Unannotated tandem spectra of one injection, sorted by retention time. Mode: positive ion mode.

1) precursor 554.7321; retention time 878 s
537.2419[6]
536.4902[8]
300.2457[18]
299.3513[17]
298.2639[100]
282.3005[6]

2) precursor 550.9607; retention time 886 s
535.2935[4]
534.2826[4]
533.3977[12]
532.4501[8]
531.3428[5]
505.2827[7]
461.2248[6]
378.3845[4]
299.2916[22]
298.3450[100]
296.2083[7]
228.0908[5]
227.2359[25]

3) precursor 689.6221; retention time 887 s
687.2460[24]
671.3855[25]
670.4182[19]
669.4073[26]
656.4535[17]
653.3234[44]
651.3168[32]
648.2128[22]
645.3929[17]
643.3588[24]
616.3445[16]
599.2804[16]
576.2723[17]
572.3271[21]
571.3458[87]
564.0878[17]
563.2949[18]
517.3025[36]
516.2362[39]
515.3182[100]
487.2472[16]
409.1564[23]
407.0314[24]
406.1817[24]
405.1719[47]
368.1563[20]
350.0865[13]
272.0530[15]

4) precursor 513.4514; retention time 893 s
511.7407[58]
511.2396[15]
496.3039[99]
495.2405[64]
494.2871[71]
493.1800[38]
491.2095[69]
477.1452[14]
476.3029[31]
470.1466[55]
468.2435[26]
468.1129[100]
459.0844[50]
458.2402[23]
442.9589[13]
428.8344[29]
415.1692[20]
414.2722[56]
397.0852[38]
389.3655[32]
370.2094[54]
359.2110[30]
355.0226[32]
344.8969[62]
311.2093[71]
257.1779[20]
256.1935[32]
182.9594[30]

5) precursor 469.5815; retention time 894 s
460.2726[21]
452.3658[10]
451.8047[22]
451.3487[36]
449.1470[10]
435.7406[17]
435.1473[11]
427.8032[15]
425.2740[12]
412.9892[44]
409.3968[11]
385.0620[14]
374.9914[24]
356.8332[12]
355.1540[21]
341.0121[9]
339.0854[35]
336.0325[12]
327.2405[10]
313.0173[18]
300.1157[18]
295.0220[20]
283.1262[17]
271.3342[12]
270.1933[100]
268.2690[12]
253.0531[19]
237.0220[14]

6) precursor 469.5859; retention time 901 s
452.2881[17]
451.2070[20]
450.1750[11]
433.7384[11]
420.2188[13]
419.0938[9]
415.1105[10]
414.2292[16]
413.1231[100]
399.2155[11]
387.2000[10]
381.1598[14]
369.1625[19]
368.2223[15]
359.1272[11]
358.0363[9]
357.0681[49]
341.1295[9]
339.1321[11]
337.2371[10]
328.2259[9]
313.0624[28]
298.1517[8]
283.1054[32]
282.2367[10]
270.2532[13]
256.9847[21]
213.0287[7]

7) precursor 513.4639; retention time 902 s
507.2465[17]
498.0280[20]
497.2090[27]
496.3132[30]
495.2022[85]
494.2472[26]
493.9640[18]
493.6550[20]
491.3881[17]
491.0622[46]
489.7575[21]
478.3510[17]
473.3365[23]
472.2104[31]
471.3175[28]
471.1416[58]
469.1747[25]
468.2016[20]
467.2690[17]
457.0088[16]
429.2247[17]
328.2334[27]
327.1485[100]
293.1467[20]
283.1757[50]
258.2701[17]
256.1938[46]
233.1175[52]

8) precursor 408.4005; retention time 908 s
391.3035[12]
390.2434[29]
381.2276[11]
380.2645[37]
367.2756[30]
366.2748[91]
365.2284[12]
364.2540[30]
352.2393[4]
351.2546[29]
350.2410[100]
349.3494[5]
338.2665[5]
322.1900[9]
310.1744[5]
308.1950[10]
294.1227[7]
284.1728[5]
283.1290[5]
282.0920[6]
269.1222[8]
268.1364[38]
255.1027[5]
242.1867[6]
240.1727[17]
227.1318[5]
226.1383[48]
198.0995[5]

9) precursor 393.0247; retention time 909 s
391.2057[22]
375.3008[39]
335.3002[17]
335.0956[19]
322.2019[17]
321.1833[38]
309.1955[29]
295.1922[17]
279.1750[21]
278.8706[20]
269.1096[32]
268.1068[37]
267.1119[74]
266.1345[77]
265.1321[100]
253.1279[42]
252.0649[18]
249.1420[28]
241.1057[21]
239.1335[21]
227.1356[25]
225.0772[20]
223.0568[20]
213.0533[16]
173.1167[83]
166.9559[22]
149.0745[41]
134.1460[26]

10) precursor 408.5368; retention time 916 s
392.2875[17]
391.2320[100]
390.1589[24]
389.2324[18]
380.2383[24]
367.2686[18]
366.2827[76]
365.1890[19]
364.2321[37]
363.2617[13]
351.2072[13]
350.2261[72]
349.2212[11]
308.2099[9]
298.1840[13]
296.1890[18]
285.1378[9]
284.1569[10]
283.0464[10]
282.1504[10]
269.1192[11]
268.0934[21]
265.1656[12]
255.0880[10]
240.1125[20]
226.0616[18]
201.1001[11]
195.0629[17]

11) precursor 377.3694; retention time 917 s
321.1657[5]
307.1705[23]
297.1291[10]
294.1946[27]
293.1710[100]
291.1528[8]
283.1772[24]
269.2417[6]
267.1760[5]
253.1189[21]
252.1615[19]
251.1487[53]
249.0973[13]
241.1809[5]
237.1426[6]
227.1910[6]
225.1133[8]
223.1060[12]
213.1009[9]
211.1973[7]
209.0748[12]
199.1183[8]
197.1028[14]
183.1816[10]
171.0109[6]
159.0687[8]
157.0786[15]
155.0791[6]

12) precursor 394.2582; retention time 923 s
324.1855[5]
323.2167[36]
322.2267[31]
282.1414[9]
268.1443[6]
213.0593[6]
174.0351[5]
173.0668[22]
135.1118[13]
134.1065[100]

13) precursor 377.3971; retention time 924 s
335.2324[6]
321.2347[5]
307.1750[20]
297.2069[13]
295.1825[5]
294.1708[19]
293.1558[100]
283.2349[19]
279.2041[5]
269.1997[10]
265.1624[6]
254.1624[5]
253.1352[22]
252.1787[8]
251.1533[40]
241.1124[4]
237.1282[10]
227.1662[6]
225.0857[4]
223.0936[5]
213.1669[11]
211.1266[8]
209.1194[7]
199.1292[8]
197.0943[7]
185.0905[8]
183.1294[11]
157.0698[6]

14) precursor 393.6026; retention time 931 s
375.2322[6]
336.1893[7]
335.2311[13]
309.1365[6]
291.1755[5]
269.1448[42]
268.1370[100]
267.1277[22]
253.0507[5]
251.1272[5]
211.0567[9]
199.0671[6]

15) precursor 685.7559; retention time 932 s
655.3663[10]
653.3668[31]
649.3648[24]
640.8655[88]
640.3340[40]
613.3016[13]
589.3979[38]
551.4283[100]
489.3032[35]
429.4276[8]
414.0219[72]
354.9266[14]

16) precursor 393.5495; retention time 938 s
375.2560[6]
335.2219[14]
323.2114[4]
309.1822[5]
291.1621[5]
283.2013[4]
270.1844[5]
269.1338[36]
268.1359[100]
267.1495[16]
253.1480[6]
251.1938[8]
225.1398[5]
211.1546[6]
199.1037[7]
173.0813[4]

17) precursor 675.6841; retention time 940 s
657.4639[34]
656.4177[19]
639.3494[20]
617.3688[19]
613.2581[38]
612.2907[24]
563.2194[100]
550.2435[24]
549.2662[42]
541.2491[39]
517.3221[19]
510.1044[20]
503.2156[19]
475.8037[23]
407.0759[21]
402.1156[20]
396.1820[25]
395.2264[59]
394.1402[27]
393.2021[42]
391.2113[59]
385.0223[23]
375.2277[18]
350.1408[29]
339.0946[44]
337.1987[31]
336.1376[73]
281.0951[26]

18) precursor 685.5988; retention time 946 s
683.3060[50]
678.1161[22]
668.1742[41]
667.4343[33]
666.0857[20]
663.2543[28]
657.5090[38]
647.3792[28]
640.9304[23]
640.2671[23]
637.1816[34]
628.3540[31]
623.3192[65]
622.4709[23]
613.3553[35]
577.3655[20]
569.4175[21]
537.2350[21]
515.3692[100]
489.2333[35]
471.1838[25]
431.1646[19]
430.0093[19]
429.0303[46]
405.1971[33]
403.2719[20]
374.2416[29]
307.2441[20]

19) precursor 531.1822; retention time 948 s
529.2850[36]
515.1641[80]
514.3806[22]
513.5770[22]
513.3071[44]
512.2633[41]
511.3081[100]
500.3795[43]
488.3221[19]
485.9967[21]
485.2619[29]
475.2580[20]
429.2599[26]
419.3112[23]
387.1651[24]
372.2240[19]
359.1594[26]
349.1633[69]
333.1811[61]
320.2119[24]
315.2517[36]
259.1072[19]
235.0592[29]
207.0287[20]
199.0708[22]
195.0719[36]
163.1238[24]
157.0808[19]

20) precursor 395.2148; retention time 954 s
377.2552[91]
337.2379[84]
311.2095[42]
269.1336[73]
268.1250[85]
255.1871[18]
253.1433[29]
251.1249[19]
241.1215[51]
229.0849[18]
227.0945[52]
225.1100[26]
223.1299[26]
215.0902[17]
213.1029[34]
211.1136[37]
209.1279[17]
199.0563[52]
197.1005[32]
195.0957[24]
189.1456[25]
187.1097[34]
185.0873[32]
183.0896[37]
173.0407[100]
171.0897[51]
159.1144[20]
145.1335[21]

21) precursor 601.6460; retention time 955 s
599.2885[10]
585.2732[8]
545.3756[11]
543.4066[4]
491.2712[6]
459.3579[17]
415.2022[9]
350.1733[31]
349.1047[100]
321.1691[7]
320.2376[4]
319.2400[16]
317.1593[10]
315.0615[5]
265.1521[7]

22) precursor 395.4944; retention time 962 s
378.2771[20]
377.2365[63]
337.2719[18]
311.1666[48]
307.1906[16]
293.1785[14]
283.1512[8]
271.1899[14]
270.1399[19]
269.1471[100]
268.0848[14]
255.0652[12]
253.1362[21]
251.0856[17]
237.1626[8]
229.0805[14]
227.1824[12]
225.1244[9]
215.1080[11]
213.1020[11]
211.1398[9]
201.0829[14]
199.0724[11]
197.1170[16]
187.1133[10]
177.1069[16]
175.0661[8]
173.0477[21]

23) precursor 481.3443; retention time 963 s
463.2763[5]
462.3310[4]
453.1988[11]
356.1465[21]
355.1396[100]
352.1188[5]
325.2602[7]
325.0636[7]
283.0771[15]
226.2107[6]

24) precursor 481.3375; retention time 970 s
471.4216[9]
465.2712[32]
463.3434[21]
462.4164[9]
462.2115[18]
459.1337[10]
452.3588[9]
451.2326[8]
450.8708[10]
435.2757[15]
429.4435[9]
387.1967[10]
369.1187[8]
356.0558[19]
355.1544[100]
354.1099[32]
353.2072[10]
351.6609[29]
340.1585[32]
325.1527[20]
315.2587[9]
284.0726[11]
283.0767[84]
282.0605[9]
249.1052[8]
238.9822[14]
226.1949[16]
177.0546[9]

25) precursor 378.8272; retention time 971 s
338.2928[11]
323.2407[15]
309.2570[16]
307.2049[45]
297.2255[8]
295.1691[21]
294.3158[15]
294.0265[16]
293.1371[100]
291.0333[8]
283.2181[17]
279.1351[13]
255.1256[15]
253.1215[39]
252.1651[17]
251.1612[31]
238.1260[8]
227.0833[11]
226.1016[8]
213.1411[9]
197.0814[9]
195.0858[31]
173.1470[7]
171.0871[28]
159.0575[14]
157.0399[11]
154.9276[9]
145.1494[7]

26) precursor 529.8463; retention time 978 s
513.3035[30]
513.1528[33]
512.1423[66]
511.2174[100]
510.3861[62]
510.0271[57]
502.9422[43]
485.1623[55]
483.3013[75]
480.5538[34]
465.2424[28]
431.1782[37]
413.2451[30]
395.2523[46]
391.2073[38]
386.2415[38]
350.1509[44]
349.2277[57]
348.0842[35]
341.2717[28]
329.0833[31]
305.2717[29]
298.2720[27]
295.2406[49]
283.1650[70]
260.9935[34]
255.2113[77]
251.1468[27]

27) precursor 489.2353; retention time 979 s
487.3266[100]
480.2094[5]
472.3036[11]
472.0740[5]
471.3792[17]
469.7151[5]
469.3600[5]
444.2517[6]
439.4384[6]
393.4706[6]
375.1118[7]
347.3235[7]
347.1284[5]
346.1736[6]
345.1934[5]
337.0600[7]
311.3020[7]
305.0744[35]
293.1942[6]
275.1758[20]
257.1111[21]
239.0849[5]
236.0255[5]
235.0290[8]
220.9618[11]
177.1207[6]
169.0074[5]
165.0757[7]

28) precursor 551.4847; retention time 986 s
535.3657[81]
534.3584[94]
533.3106[89]
532.1805[82]
506.2556[90]
504.1361[35]
503.9199[50]
502.3098[35]
491.3968[35]
468.2795[58]
467.1155[35]
466.2113[64]
465.1643[91]
455.0851[43]
435.2718[46]
434.2406[44]
425.2727[33]
414.1469[39]
378.2313[50]
344.2410[35]
312.1790[65]
303.1455[60]
300.2864[49]
271.1650[40]
269.1465[42]
268.0553[36]
199.1281[100]
182.2092[32]

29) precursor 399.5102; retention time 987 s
386.1173[28]
384.0844[20]
383.1465[23]
381.3431[31]
380.9460[42]
380.3903[18]
376.9478[21]
355.2336[20]
353.9613[40]
344.1456[23]
313.9909[22]
311.2363[46]
309.1892[25]
300.1469[100]
299.1500[53]
297.1712[41]
296.2924[91]
272.3032[18]
244.0614[30]
240.2403[18]
217.1440[25]
201.0669[22]
195.1499[18]
164.0647[17]
163.1468[18]
147.1274[30]
146.9324[17]
121.1092[20]

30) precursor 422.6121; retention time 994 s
350.2800[10]
338.2748[9]
337.2419[42]
336.2288[100]
322.2379[15]
308.2427[5]
297.2064[4]
296.2273[16]
274.2986[6]
252.1651[5]
210.1399[5]
195.0166[7]
148.1134[17]
135.0962[12]
134.0816[67]

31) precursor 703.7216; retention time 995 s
692.2098[5]
684.1783[5]
675.6631[7]
658.6177[4]
641.9855[5]
636.5576[8]
636.3223[21]
635.4153[63]
592.4281[4]
577.3412[5]
571.3256[6]
570.5715[6]
570.2406[19]
569.3234[100]
527.2609[6]
523.1358[5]
503.1349[4]
460.1667[6]
451.3344[10]
445.0637[5]
430.8666[4]
420.1676[6]
419.1100[61]
350.1087[5]
285.0746[9]
264.0437[4]
263.0399[19]
243.1085[6]

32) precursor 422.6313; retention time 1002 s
351.2571[5]
350.2603[9]
338.1795[8]
337.2022[39]
336.2090[100]
322.2018[10]
296.1962[8]
148.0843[14]
134.1088[32]

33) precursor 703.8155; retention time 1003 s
694.4556[33]
687.1498[21]
686.4130[24]
685.2594[22]
684.3380[33]
672.3693[24]
651.4287[23]
637.3658[21]
635.2267[37]
626.8657[37]
614.4280[23]
613.2720[36]
600.0551[33]
592.3339[19]
578.4510[24]
578.2769[22]
577.2327[63]
569.2802[21]
567.7720[30]
490.5314[21]
477.2526[29]
461.1275[21]
446.1792[24]
419.1397[55]
350.0994[100]
339.2490[96]
232.1454[24]
230.9279[19]

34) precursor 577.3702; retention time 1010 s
575.3035[100]
561.1360[39]
560.2548[79]
559.2600[45]
558.4141[52]
557.4717[25]
544.3343[23]
540.2441[19]
530.2823[21]
493.3492[22]
471.2093[24]
467.0138[28]
447.2559[44]
405.3756[21]
396.0819[25]
394.1863[36]
393.2078[53]
392.3084[54]
367.1155[19]
347.0540[21]
321.2045[21]
311.1313[23]
302.9906[20]
282.2759[19]
281.1786[19]
280.2079[36]
265.1521[31]
234.9910[25]

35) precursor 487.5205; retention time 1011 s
480.3656[23]
479.3273[20]
477.7092[21]
470.2823[29]
469.2224[26]
468.3350[50]
465.7134[40]
445.1722[51]
434.1702[24]
427.2130[22]
413.0847[19]
400.2414[19]
393.1363[18]
346.1208[23]
345.0766[26]
341.1010[41]
340.1266[27]
339.0170[24]
336.9754[19]
324.0845[23]
305.1625[100]
303.0577[26]
284.2405[20]
277.0306[18]
269.2842[30]
268.3145[40]
242.1467[18]
220.9543[59]

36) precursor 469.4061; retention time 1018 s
452.3664[9]
451.1807[24]
434.1341[6]
428.2584[6]
426.3945[6]
425.2149[6]
423.8343[6]
420.1994[8]
414.1019[16]
413.1016[100]
388.0667[6]
387.1939[7]
369.1146[18]
357.0936[35]
339.1736[8]
335.1782[8]
329.1464[6]
327.1495[15]
313.1030[28]
301.1297[8]
287.1788[9]
283.1038[19]
265.2045[6]
263.1820[9]
260.0237[6]
257.0469[19]
241.1624[9]
213.0490[7]

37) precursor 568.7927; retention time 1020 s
553.1888[4]
551.3656[4]
550.3549[10]
514.1719[27]
513.1282[100]
469.2161[19]
458.1364[12]
457.1044[49]
413.1373[17]
402.0748[4]
400.9911[11]
371.2415[6]
371.0642[8]
369.0737[6]
357.0368[7]
342.2545[21]
327.1752[7]
325.2624[4]
324.3041[4]
313.1244[17]
312.2522[31]
270.2643[11]
265.1678[4]
264.2279[14]
257.0230[11]

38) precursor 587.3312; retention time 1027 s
571.0409[4]
567.4434[5]
544.4081[4]
543.3917[6]
531.3215[40]
530.2927[100]
475.2501[21]
474.2878[67]
335.1026[38]
317.0877[5]

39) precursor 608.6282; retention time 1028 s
580.3922[15]
578.3285[12]
577.5026[27]
561.0076[12]
551.3315[15]
550.9371[13]
550.3967[16]
519.4584[45]
494.2725[13]
492.2396[11]
480.0542[15]
464.1786[12]
463.3253[18]
439.1009[12]
435.2094[19]
385.0974[11]
375.2405[20]
354.9608[100]
339.0865[17]
332.0855[12]
326.9989[16]
311.0603[14]
304.8347[15]
295.1363[22]
284.9216[10]
283.7741[15]
276.9281[11]
268.9128[38]

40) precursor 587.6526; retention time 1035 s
579.3625[11]
577.4717[22]
574.1156[20]
571.3744[32]
569.3756[11]
569.2417[43]
568.3362[28]
545.2177[16]
543.2402[14]
542.4026[11]
542.1371[12]
532.2095[13]
531.3128[45]
530.3254[100]
529.2656[13]
512.1152[13]
486.1294[15]
475.2322[14]
474.2330[55]
417.1745[12]
403.0511[15]
395.1331[22]
343.0569[13]
341.2530[27]
333.1781[14]
283.1385[17]
281.2143[20]
255.1631[11]

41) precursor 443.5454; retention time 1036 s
427.1648[46]
425.1842[29]
411.1155[19]
409.4255[23]
407.3794[48]
397.2772[26]
389.1876[23]
374.2294[50]
345.2050[36]
344.1660[48]
342.9723[36]
342.0216[23]
330.1157[25]
329.0698[21]
318.1707[32]
316.1288[33]
312.8966[19]
300.2962[22]
293.1416[26]
273.2890[35]
271.0578[37]
262.0884[39]
261.0409[100]
253.9916[22]
252.0386[23]
250.9908[35]
240.1934[25]
172.1478[23]

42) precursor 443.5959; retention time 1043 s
427.2048[88]
426.0817[36]
389.1399[45]
379.1116[24]
375.9281[24]
374.2393[45]
361.1323[42]
350.2096[28]
344.0638[46]
342.1835[28]
341.0718[55]
337.0121[33]
333.7407[23]
331.1798[20]
318.2984[25]
318.1424[69]
316.1062[45]
315.1277[40]
301.1479[22]
297.1686[23]
293.1356[23]
271.0234[39]
265.1426[31]
262.1193[85]
261.1281[100]
240.2693[34]
184.9303[22]
174.1864[38]

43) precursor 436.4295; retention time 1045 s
420.7101[5]
419.2203[7]
418.2552[6]
407.2425[6]
391.2902[17]
390.8539[5]
390.2942[5]
385.6778[6]
382.2908[5]
365.1816[9]
364.2982[8]
352.1786[5]
351.2282[45]
350.3628[24]
350.2107[96]
348.1667[5]
337.2123[28]
336.2539[100]
302.7408[5]
298.3030[7]
267.0644[5]
239.0963[16]
215.0676[6]
195.0031[22]
163.0991[9]
162.1817[6]
148.1008[15]
134.1248[22]

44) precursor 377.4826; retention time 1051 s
335.2630[9]
311.1893[6]
308.1295[4]
307.1846[27]
297.1707[12]
295.1764[7]
294.1518[15]
293.1534[100]
283.1873[18]
269.2191[7]
253.1858[28]
252.1189[8]
251.1037[38]
237.1114[6]
227.1598[10]
225.2063[4]
223.1348[8]
213.1259[11]
211.1185[7]
209.0870[8]
199.1098[7]
195.0467[5]
185.1384[7]
183.1075[13]
171.0901[4]
155.0586[7]

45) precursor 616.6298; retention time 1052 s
600.4481[7]
599.5405[7]
599.3304[34]
598.3953[100]
597.3950[6]
582.4022[5]
581.4362[17]
580.3918[33]
573.3561[4]
572.4238[20]
360.1270[10]
342.1844[12]
300.2357[20]
282.2463[10]
265.1871[4]
256.2623[6]
255.1247[13]
213.0855[5]

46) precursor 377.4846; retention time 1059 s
335.2120[14]
321.3298[9]
309.1713[7]
308.7938[7]
307.2049[18]
297.1978[19]
294.1394[13]
293.1747[100]
291.0820[6]
283.1951[11]
279.1774[9]
269.1461[17]
265.1868[6]
264.9001[7]
255.0532[7]
253.0822[31]
252.1764[10]
251.1118[55]
239.1405[6]
237.1537[10]
225.0567[6]
223.0669[10]
213.0670[14]
199.0979[9]
197.1291[6]
195.0326[8]
185.1100[7]
183.0519[14]

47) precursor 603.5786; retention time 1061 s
587.2905[25]
583.2382[18]
576.5562[15]
575.7581[17]
559.2603[60]
558.2975[16]
557.1915[21]
556.6597[19]
554.7393[18]
541.2506[27]
540.1533[27]
533.2003[19]
529.4841[17]
513.1746[21]
511.5456[15]
502.2987[17]
501.3657[14]
485.3808[14]
467.9407[17]
416.4281[15]
399.4098[17]
366.0223[14]
337.0400[34]
321.2775[33]
319.2004[18]
266.2187[26]
265.2269[100]
264.2710[13]

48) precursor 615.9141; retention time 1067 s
599.3850[8]
598.3439[34]
597.3810[100]
559.3340[11]
545.3228[7]
543.3405[6]
542.3796[11]
541.3386[12]
532.3309[7]
531.2064[10]
524.4499[15]
523.3716[21]
517.2775[8]
505.3453[14]
503.2847[8]
492.3141[7]
491.3698[7]
475.3027[8]
421.2844[7]
375.2333[9]
373.3173[6]
343.2175[6]
339.2183[9]
337.1990[11]
335.2598[11]
333.2239[12]
325.2393[5]
317.1476[6]

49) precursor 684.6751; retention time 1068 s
682.4538[6]
639.1989[5]
638.3573[7]
637.2744[6]
430.9818[12]
430.0163[25]
429.0027[100]
428.4261[4]
393.4553[5]
360.8886[5]
359.9370[4]
358.9271[14]
356.0154[6]
355.0266[26]
301.1373[5]
268.8826[4]

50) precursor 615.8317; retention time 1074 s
599.3242[7]
598.4171[6]
598.3416[37]
597.4352[100]
579.4467[5]
559.4431[7]
542.3536[5]
541.3989[20]
532.3271[6]
531.4076[7]
524.3909[16]
523.3365[24]
506.4449[12]
505.3902[13]
503.2711[10]
491.2854[8]
489.4044[6]
477.3201[10]
475.3198[6]
447.2578[6]
435.3157[7]
417.3292[8]
339.2471[6]
337.1833[11]
335.2705[7]
321.1257[6]
317.1913[10]
243.1107[6]

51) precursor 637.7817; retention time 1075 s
632.1782[12]
621.1021[24]
620.4368[13]
619.9296[10]
619.5087[7]
617.3630[12]
614.3383[10]
602.9628[9]
592.7096[10]
590.9883[10]
548.2407[12]
538.1473[9]
452.3354[7]
381.0532[7]
366.2098[10]
360.1667[25]
359.1558[64]
358.1568[32]
357.2029[100]
354.0536[7]
339.0240[12]
337.1802[36]
336.2309[12]
335.2305[29]
334.1157[12]
303.1877[30]
302.1871[13]
301.1395[57]

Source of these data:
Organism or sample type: Fungi
Mass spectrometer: amaZon X
Preparation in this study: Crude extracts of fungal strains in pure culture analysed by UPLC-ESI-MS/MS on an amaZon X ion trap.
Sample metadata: setting: root endosphere isolate; method: UPLC-ESI-MS/MS, amaZon X; material: crude extract of pure fungal culture
Dataset: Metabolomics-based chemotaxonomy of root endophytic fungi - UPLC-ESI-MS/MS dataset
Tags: Endophytes, Fungi
Repository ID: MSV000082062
